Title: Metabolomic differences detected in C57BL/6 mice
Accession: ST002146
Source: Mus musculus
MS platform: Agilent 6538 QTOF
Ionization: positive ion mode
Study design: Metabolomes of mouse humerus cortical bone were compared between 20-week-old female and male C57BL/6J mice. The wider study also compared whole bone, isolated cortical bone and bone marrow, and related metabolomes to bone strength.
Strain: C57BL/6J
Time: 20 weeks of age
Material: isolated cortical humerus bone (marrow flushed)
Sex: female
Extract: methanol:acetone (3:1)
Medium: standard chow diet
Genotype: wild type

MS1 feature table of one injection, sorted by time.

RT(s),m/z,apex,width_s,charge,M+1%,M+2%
161,1399.699,1.8e3,7,-,-,-
161,331.204,1.8e3,42,-,-,-
161,465.297,1.5e3,11,-,-,-
161,1203.726,1.5e3,11,-,-,-
161,559.913,1.5e3,7,-,-,-
163,727.824,2.6e3,18,-,-,-
163,964.757,2.1e3,10,-,-,-
163,415.186,1.9e3,8,-,-,-
163,318.884,1.9e3,23,-,-,-
163,333.969,1.8e3,11,-,-,-
163,1109.741,1.5e3,12,-,-,-
163,905.778,1.4e3,10,-,-,-
164,324.241,3.0e3,40,-,-,-
164,519.324,2.6e3,14,-,-,-
164,213.139,2.4e3,18,-,-,-
164,490.807,1.9e3,16,-,-,-
164,752.814,1.4e3,8,-,-,-
164,979.826,1.3e3,8,-,-,-
165,512.318,3.3e3,22,2,63,-
165,575.116,3.0e3,5,-,-,-
165,410.177,2.9e3,11,-,-,-
165,470.149,1.9e3,5,-,-,-
165,449.021,1.8e3,11,-,-,-
165,728.077,1.8e3,5,-,-,-
165,246.136,1.3e3,7,-,-,-
167,131.062,7.8e3,50,-,-,-
167,507.128,7.1e3,10,-,-,-
167,157.140,6.4e3,54,-,-,-
167,554.364,5.9e3,14,2,50,-
167,456.131,4.6e3,15,-,-,-
167,562.863,3.7e3,25,-,-,-
167,259.909,2.9e3,22,-,-,-
167,178.117,2.6e3,61,-,-,-
167,521.148,2.3e3,7,-,-,-
167,171.091,2.2e3,27,-,-,-
167,180.133,2.1e3,29,-,-,-
167,182.150,2.0e3,22,-,-,-
167,643.103,1.7e3,5,-,-,-
167,167.134,1.6e3,11,-,-,-
167,510.108,1.6e3,8,-,-,-
167,399.305,1.5e3,16,-,-,-
168,313.048,6.4e3,19,-,-,-
168,110.031,5.1e3,14,-,-,-
168,526.833,5.0e3,11,2,54,-
168,548.842,4.6e3,22,-,-,-
168,335.165,4.4e3,18,-,-,-
168,459.211,3.2e3,12,-,-,-
168,112.109,2.8e3,14,-,-,-
168,1035.632,1.5e3,22,-,-,-
169,523.812,7.5e3,8,-,-,-
169,119.032,5.0e3,12,-,-,-
169,1016.658,2.8e3,8,-,-,-
169,534.339,2.7e3,15,-,-,-
169,149.115,2.6e3,5,-,-,-
169,461.307,2.5e3,14,-,-,-
169,578.323,2.4e3,7,-,-,-
169,524.305,2.1e3,19,-,-,-
169,541.348,2.0e3,7,-,-,-
169,538.293,1.8e3,11,-,-,-
169,614.871,1.6e3,8,-,-,-
171,486.264,3.7e3,12,-,-,-
171,729.382,3.7e3,15,1,46,-
171,1037.586,3.6e3,8,1,53,-
171,511.311,3.4e3,18,-,-,-
171,540.353,3.3e3,8,2,71,-
171,549.967,3.1e3,14,-,-,-
171,555.855,2.8e3,20,-,-,-
171,603.318,2.5e3,8,-,-,-
171,592.848,2.0e3,10,-,-,-
171,906.894,1.3e3,12,-,-,-
171,655.340,1.3e3,8,-,-,-
172,447.997,6.9e3,31,-,-,-
172,649.291,5.8e3,12,-,-,-
172,527.815,3.5e3,12,-,-,-
172,229.049,3.5e3,29,-,-,-
172,736.934,3.0e3,20,-,-,-
172,753.921,2.7e3,14,-,-,-
172,889.897,2.6e3,14,-,-,-
172,821.908,2.6e3,11,-,-,-
172,949.537,2.4e3,7,-,-,-
172,566.325,2.4e3,19,-,-,-
172,872.906,2.2e3,15,-,-,-
172,543.340,1.9e3,7,-,-,-
172,957.883,1.7e3,10,-,-,-
172,855.906,1.6e3,10,-,-,-
172,757.468,1.5e3,12,-,-,-
172,1076.848,1.2e3,11,-,-,-
172,923.900,1.2e3,8,-,-,-
172,348.137,1.2e3,8,-,-,-
173,515.985,7.2e3,38,-,-,-
173,532.973,6.3e3,14,-,-,-
173,600.963,5.3e3,14,-,-,-
173,668.943,4.2e3,11,-,-,-
173,431.010,4.1e3,8,-,-,-
173,989.591,3.0e3,8,1,48,-
173,442.120,2.7e3,25,-,-,-
173,505.954,2.4e3,44,-,-,-
173,539.359,2.4e3,15,-,-,-
173,277.917,2.2e3,15,-,-,-
173,128.104,2.2e3,12,-,-,-
